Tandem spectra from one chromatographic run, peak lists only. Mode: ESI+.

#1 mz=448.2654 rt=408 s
peak_mz Intensity
55.056 136
58.997 87
67.056 555
69.072 128
76.024 194
79.057 618
81.072 394
91.057 840
93.073 499
95.088 304
105.004 115
105.073 567
107.089 190
109.105 127
115.058 90
117.073 524
119.089 336
121.105 170
122.031 999
128.066 112
129.074 447
131.090 466
133.069 169
133.105 203
141.074 121
143.090 290
145.106 277
155.090 121
157.106 249
159.122 172
169.106 97
171.122 154
173.138 73
183.123 113
185.138 77
197.139 83

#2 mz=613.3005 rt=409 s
peak_mz Intensity
67.056 41
81.073 81
93.073 72
95.088 92
105.073 100
107.089 110
108.015 45
109.104 50
119.089 95
121.105 46
126.026 686
131.090 79
133.106 87
143.090 78
145.106 122
147.121 45
157.106 89
159.122 102
171.122 67
183.122 81
185.138 87
199.154 124
208.070 124
209.139 217
211.155 63
213.170 90
225.170 47
227.150 145
227.184 75
241.203 46
319.251 194
337.262 315
462.281 999
480.292 583
498.303 432
516.315 146

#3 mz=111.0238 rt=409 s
peak_mz Intensity
70.067 94
79.001 40
83.063 44
88.007 999
93.048 41
97.012 487

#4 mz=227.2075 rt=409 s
peak_mz Intensity
55.056 202
57.072 135
67.056 191
69.036 48
69.072 789
81.072 239
83.088 318
85.067 154
93.072 156
95.088 999
97.104 90
99.083 106
100.970 86
107.089 308
109.104 843
116.955 73
116.975 69
117.984 77
118.971 94
119.979 148
121.105 461
123.084 71
123.120 302
125.100 50
127.115 87
135.121 255
144.961 68
149.137 348
151.153 627
161.974 72
162.973 101
163.970 96
167.148 75
191.185 537
209.160 170
227.207 132

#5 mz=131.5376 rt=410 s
peak_mz Intensity
69.072 69
79.001 51
86.099 999
88.007 721
97.012 301
115.967 113

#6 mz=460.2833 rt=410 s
peak_mz Intensity
69.036 53
107.089 148
119.089 999
135.085 212
415.223 70

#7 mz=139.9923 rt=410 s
peak_mz Intensity
55.056 40
57.937 222
58.067 203
116.975 999
139.992 50

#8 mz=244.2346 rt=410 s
peak_mz Intensity
55.056 124
57.072 87
67.056 108
69.072 528
81.072 292
83.088 218
85.067 115
93.073 158
95.088 728
97.104 73
99.083 142
107.089 259
109.105 621
111.120 57
121.105 411
123.121 285
127.115 110
135.120 274
149.137 299
151.153 357
169.091 71
191.185 835
209.197 80
226.186 84
227.207 999

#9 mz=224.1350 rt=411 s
peak_mz Intensity
56.944 63
58.067 173
60.083 93
72.939 54
79.057 264
91.057 191
93.073 660
95.052 51
97.972 75
103.057 31
105.048 46
113.967 319
119.053 88
121.068 252
131.978 67
141.963 160
155.979 60
159.974 174
165.060 370
177.961 33
200.978 46
224.135 999

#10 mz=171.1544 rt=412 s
peak_mz Intensity
55.056 161
72.047 983
83.088 240
89.074 814
171.154 999

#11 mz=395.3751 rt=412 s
peak_mz Intensity
55.056 61
57.072 26
69.072 50
79.057 27
81.072 43
83.088 55
93.073 35
95.088 41
97.104 33
107.089 38
110.100 29
121.105 31
124.116 32
180.180 65
197.207 533
198.191 101
377.363 179
395.375 999

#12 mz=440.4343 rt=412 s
peak_mz Intensity
55.056 42
69.072 45
81.072 45
83.088 41
180.180 60
197.207 504
198.191 78
377.363 200
395.374 999

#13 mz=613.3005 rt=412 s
peak_mz Intensity
55.056 62
79.056 53
81.072 96
93.073 82
95.088 82
105.073 109
107.089 78
108.015 50
109.104 59
119.089 114
121.105 53
126.026 607
133.105 80
143.090 73
145.106 101
147.121 71
157.106 105
159.122 120
171.122 72
183.123 77
185.138 116
199.154 156
208.070 128
209.138 210
211.154 60
213.170 99
225.171 73
227.150 164
227.185 85
241.202 52
319.251 183
337.262 300
462.281 999
480.292 531
498.303 444
516.314 185

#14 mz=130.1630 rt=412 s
peak_mz Intensity
57.072 94
74.026 67
74.099 109
78.001 78
84.083 32
87.007 349
88.115 453
96.012 23
113.967 75
130.163 999

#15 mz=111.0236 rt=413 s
peak_mz Intensity
70.067 112
79.001 44
88.007 999
97.012 507

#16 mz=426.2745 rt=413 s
peak_mz Intensity
55.056 70
57.035 110
57.072 212
67.056 75
69.072 64
71.088 226
81.072 92
83.088 56
85.104 130
95.089 144
109.104 68
197.208 166
198.191 127
285.251 999
377.362 78
395.374 404

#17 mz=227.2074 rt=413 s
peak_mz Intensity
55.056 175
57.072 116
59.051 46
67.056 185
69.072 786
71.088 64
73.067 49
81.072 331
83.088 335
85.067 215
93.073 179
95.088 999
97.104 90
99.084 82
100.970 57
107.089 368
109.104 966
111.120 69
118.971 54
119.979 139
121.105 433
123.121 339
125.100 47
127.116 117
135.121 304
139.116 48
149.137 355
151.153 659
153.132 44
163.970 64
165.169 44
191.185 661
209.160 95
227.207 171

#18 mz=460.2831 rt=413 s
peak_mz Intensity
69.036 47
107.089 144
119.089 999
135.084 217
149.101 40
415.223 54

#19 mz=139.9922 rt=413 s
peak_mz Intensity
55.031 42
57.937 200
58.067 210
69.072 41
83.063 67
111.026 43
116.975 999

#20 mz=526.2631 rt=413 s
peak_mz Intensity
55.056 61
57.072 162
67.056 92
69.072 73
71.088 40
79.057 51
81.072 161
85.104 60
88.042 172
93.073 67
95.088 164
97.104 49
98.987 103
105.073 69
106.053 75
107.089 86
109.104 85
110.947 42
111.047 41
121.105 50
123.121 79
126.026 94
149.100 106
151.081 97
154.067 99
155.015 82
165.097 45
169.091 78
182.063 61
197.087 999
237.119 86
295.956 43
341.315 383
421.285 48

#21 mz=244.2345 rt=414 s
peak_mz Intensity
55.056 99
57.072 53
67.056 72
69.072 423
71.088 44
81.072 181
83.088 159
85.067 104
93.073 62
95.088 531
97.104 57
107.089 202
109.104 538
113.911 53
121.104 260
123.121 204
127.116 73
135.121 185
139.116 68
149.137 169
151.153 385
191.185 669
193.824 46
209.196 94
219.069 45
227.207 999

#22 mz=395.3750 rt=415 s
peak_mz Intensity
55.056 64
69.072 55
79.057 30
81.072 49
83.088 42
93.073 31
95.088 38
97.104 24
107.089 44
121.105 24
124.116 31
180.180 65
197.207 589
198.191 100
377.363 175
395.374 999

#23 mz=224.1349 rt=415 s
peak_mz Intensity
56.944 49
58.067 124
60.083 104
72.939 55
73.067 30
79.057 277
91.057 196
93.073 740
95.052 56
97.972 99
103.057 36
105.048 48
113.967 365
119.053 91
121.068 256
131.978 65
141.963 147
155.979 68
159.974 186
165.059 406
200.979 65
224.135 999

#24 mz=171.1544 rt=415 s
peak_mz Intensity
55.056 238
72.047 983
83.088 316
89.074 872
171.154 999

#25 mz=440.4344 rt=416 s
peak_mz Intensity
55.056 57
69.072 54
79.056 56
81.072 66
83.088 52
93.073 61
107.089 52
180.180 55
197.207 485
198.191 76
377.363 204
395.375 999

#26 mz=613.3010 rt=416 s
peak_mz Intensity
55.056 46
67.056 50
81.072 85
93.073 68
95.088 62
105.073 97
107.089 109
108.015 47
109.104 55
119.089 78
126.026 666
131.089 78
133.105 85
143.090 49
145.106 90
147.121 61
157.105 109
159.121 137
171.122 62
183.122 59
185.138 99
199.154 101
208.070 124
209.138 197
211.154 82
213.170 89
227.150 150
227.185 81
241.203 46
319.252 184
337.262 307
462.280 999
480.291 492
498.302 412
516.314 156
533.341 54

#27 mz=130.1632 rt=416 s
peak_mz Intensity
57.072 83
74.026 76
74.099 103
78.001 119
84.047 21
84.083 33
86.009 29
87.007 451
88.115 470
96.012 43
113.967 109
130.163 999

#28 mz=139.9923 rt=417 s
peak_mz Intensity
57.937 257
58.067 260
70.067 48
83.063 113
116.975 999

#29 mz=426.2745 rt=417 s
peak_mz Intensity
57.035 57
57.072 207
62.062 182
67.056 62
71.088 140
81.072 86
85.104 108
95.088 110
98.987 62
254.254 74
285.220 50
285.251 999
365.217 92

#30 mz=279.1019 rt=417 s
peak_mz Intensity
67.056 20
69.998 20
79.943 23
81.072 53
108.960 21
149.028 400
173.057 70
201.052 290
219.064 321
279.101 999

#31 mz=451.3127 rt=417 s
peak_mz Intensity
55.056 67
57.072 54
58.997 156
67.056 189
69.072 260
76.024 866
79.057 124
81.072 999
83.088 52
86.993 88
88.024 51
91.057 41
93.073 229
95.088 503
97.104 41
105.073 48
107.089 249
109.104 255
116.020 320
119.089 66
121.105 267
123.121 129
133.105 77
135.121 91
137.064 51
137.136 62
144.016 146
147.121 46
149.137 170
162.027 700
163.153 47
179.054 828

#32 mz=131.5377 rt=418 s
peak_mz Intensity
69.072 51
79.001 55
86.099 999
88.007 893
97.012 403
115.967 150
116.975 50

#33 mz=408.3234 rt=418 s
peak_mz Intensity
67.056 83
81.073 104
93.073 102
95.088 66
99.046 51
105.073 108
107.089 128
109.105 86
111.084 48
119.089 114
120.041 43
121.105 82
123.084 52
131.090 72
133.105 112
135.120 82
145.106 107
147.121 61
157.105 73
159.122 95
161.138 74
169.107 53
171.121 61
175.153 61
185.137 78
211.155 72
213.170 89
223.154 55
319.251 71
337.262 406
355.274 999
373.285 421
408.321 176

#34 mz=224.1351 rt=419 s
peak_mz Intensity
56.944 62
58.067 152
60.083 87
72.939 50
79.057 231
91.057 188
93.073 667
95.052 61
97.972 78
105.048 40
113.967 279
119.053 83
121.069 275
131.978 52
141.963 175
155.980 72
159.974 216
165.060 418
200.978 74
224.135 999

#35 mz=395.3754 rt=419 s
peak_mz Intensity
55.056 87
69.072 87
79.057 50
81.072 96
83.088 117
93.073 42
95.088 87
110.100 46
163.153 53
179.224 46
180.180 114
190.079 49
197.207 978
198.190 209
226.128 53
271.128 65
377.365 239
395.375 999

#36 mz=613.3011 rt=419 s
peak_mz Intensity
81.072 72
93.073 63
95.088 81
105.073 99
107.089 89
119.089 117
121.105 47
126.026 622
131.089 47
133.106 92
143.089 59
145.105 118
147.121 61
157.106 98
159.122 111
161.137 48
169.106 53
171.122 102
173.138 51
183.122 80
185.138 109
197.138 51
199.154 124
208.070 141
209.138 212
211.154 82
213.170 74
227.150 154
227.186 72
319.251 177
337.262 360
462.281 999
480.291 546
498.302 357
516.315 165
533.340 62

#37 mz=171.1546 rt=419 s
peak_mz Intensity
55.056 146
72.047 999
83.088 236
89.074 817
171.154 860

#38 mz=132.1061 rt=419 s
peak_mz Intensity
69.072 42
86.099 999
88.007 636
89.005 344
97.013 280
98.010 133
115.967 102
117.963 60
132.106 41

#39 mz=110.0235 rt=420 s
peak_mz Intensity
78.001 285
87.007 999
96.012 90

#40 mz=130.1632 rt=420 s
peak_mz Intensity
57.072 92
74.026 57
74.099 85
78.001 85
84.047 27
84.083 29
87.007 417
88.115 470
96.012 46
113.967 88
130.163 999

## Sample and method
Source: Mus musculus
MS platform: Q Exactive
Study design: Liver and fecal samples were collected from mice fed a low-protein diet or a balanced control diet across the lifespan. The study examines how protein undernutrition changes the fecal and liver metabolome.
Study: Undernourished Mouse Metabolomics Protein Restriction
